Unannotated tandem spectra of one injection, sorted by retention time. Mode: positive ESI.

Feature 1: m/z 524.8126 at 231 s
mass/charge = 110.0707 116.0715 136.0756 171.0919 183.1505 211.1429 215.1372 217.1348 227.1523 229.1533 235.1428 236.1472 245.1287 251.1532 263.1389 312.1718 348.2024 349.2118 392.2255 395.2278 433.2854 461.2790
rel. int. = 17 28 100 11 34 27 14 12 14 38 71 16 10 16 16 11 32 10 20 14 13 29

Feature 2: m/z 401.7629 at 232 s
mass/charge = 110.0716 116.0725 166.0613 178.1340 183.1510 205.1440 211.1443 223.1546 224.1575 229.1559 233.1378 234.1240 249.0983 251.1501 252.1563 261.1385 279.1480 310.2177 364.2349 365.2463 376.1974 377.1990
rel. int. = 21 8 20 11 12 4 20 39 5 47 6 22 4 100 9 16 9 5 45 7 25 8

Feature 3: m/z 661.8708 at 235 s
mass/charge = 197.1290 242.1488 244.1303 245.1126 246.1163 296.1965 298.1793 342.1806 345.7136 355.1618 356.1594 369.2459 397.2455 455.2646 468.3226 472.2916 496.3127 497.3147 555.3260 583.3256 584.3260 593.3592
rel. int. = 4 3 3 100 9 4 7 8 3 3 3 3 13 10 3 4 17 5 3 18 10 3

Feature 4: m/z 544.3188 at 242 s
mass/charge = 110.0706 116.0710 117.0743 127.0869 155.0817 183.1508 200.1424 211.1445 217.1336 223.1617 229.1534 251.1487 279.1441 300.1799 302.1512 326.2089 348.2014 392.2279 416.2510 433.2955 461.2832 462.2838
rel. int. = 21 70 15 68 100 29 14 25 18 21 46 40 12 14 23 13 37 40 24 16 47 14

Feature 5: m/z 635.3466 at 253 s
mass/charge = 171.1086 183.1486 199.1073 211.1416 217.1365 227.1072 229.1261 229.1558 233.1307 242.1981 244.1261 247.1332 261.1254 344.1833 351.2045 381.2471 383.2332 399.6916 455.2617 485.2018 583.3446 584.3525
rel. int. = 19 34 36 26 28 46 24 36 17 13 26 22 36 100 15 29 15 16 14 13 14 16

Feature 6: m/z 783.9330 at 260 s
mass/charge = 169.1338 199.1518 200.1462 215.1393 245.1123 246.0397 246.1127 301.1324 310.2195 344.1827 360.1845 487.2736 492.3196 496.3162 506.3358 540.3179 550.2739 583.3331 584.3242 639.3784 641.3557 738.4386
rel. int. = 20 33 19 25 100 24 44 19 47 75 37 21 25 29 19 24 19 74 36 20 28 28

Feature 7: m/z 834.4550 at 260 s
mass/charge = 229.1196 229.1560 245.1136 261.1127 308.2006 310.2069 326.2088 343.1771 344.1784 396.2617 409.2804 434.1847 583.3168 593.3676 643.3602 664.3114 724.4050 733.8648 735.3718 743.4106 780.4600 822.3923
rel. int. = 22 23 53 21 23 20 23 24 100 23 19 21 26 22 20 19 34 24 24 20 21 19

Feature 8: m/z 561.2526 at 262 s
mass/charge = 101.0766 171.1528 217.1326 229.1591 308.1227 344.1815 394.1938 398.1831 430.1893 441.2145 441.7246 442.7179 511.7219 512.2490 512.7486 517.2548 525.2569 525.7694 539.2559 547.2576 547.7471 561.2531
rel. int. = 9 11 9 9 11 11 13 9 13 22 10 13 16 9 10 10 20 33 13 28 21 100

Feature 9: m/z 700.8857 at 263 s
mass/charge = 155.0819 183.1492 211.1434 217.1309 229.1526 230.1558 244.1324 245.1272 286.1806 310.2146 383.2295 384.2307 390.1241 399.2198 474.2820 484.2938 512.2820 514.2677 611.3613 612.3450 627.3548 644.0135
rel. int. = 47 32 37 30 100 18 25 25 53 19 86 30 15 24 13 13 16 15 39 27 50 26

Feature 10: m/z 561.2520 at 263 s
mass/charge = 126.0573 141.1012 155.0891 229.1591 245.1344 344.1815 360.1859 394.1983 394.7005 434.7052 441.2126 441.7183 475.7284 476.2200 477.2381 499.2397 511.7267 525.2567 525.7682 526.2524 547.2641 561.2540
rel. int. = 7 9 7 15 9 8 9 15 9 9 14 11 11 9 11 12 9 26 26 16 16 100

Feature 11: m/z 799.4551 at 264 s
mass/charge = 102.0558 183.1487 211.1433 228.1037 244.1296 263.1372 264.1429 310.2078 344.1836 345.1984 360.1950 361.2022 409.2487 409.2738 409.2953 472.2947 572.3471 583.3201 620.3421 638.3470 671.4068 672.4376
rel. int. = 15 16 13 18 17 39 13 16 63 26 100 20 18 13 14 18 18 37 17 28 22 12

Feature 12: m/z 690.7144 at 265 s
mass/charge = 169.1309 183.1280 195.1129 229.1591 245.1193 308.1989 326.2005 342.1830 383.2213 390.2207 409.2461 425.2202 455.2635 472.2806 519.2912 537.2967 547.2507 574.2975 583.3204 602.0265 638.3411 682.3986
rel. int. = 24 18 29 18 100 23 22 62 19 19 21 19 35 21 19 19 18 18 79 21 28 22

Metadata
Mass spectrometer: maXis
Sample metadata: run type: medium control; method: C18 reversed phase, ESI positive, maXis Q-TOF
Study: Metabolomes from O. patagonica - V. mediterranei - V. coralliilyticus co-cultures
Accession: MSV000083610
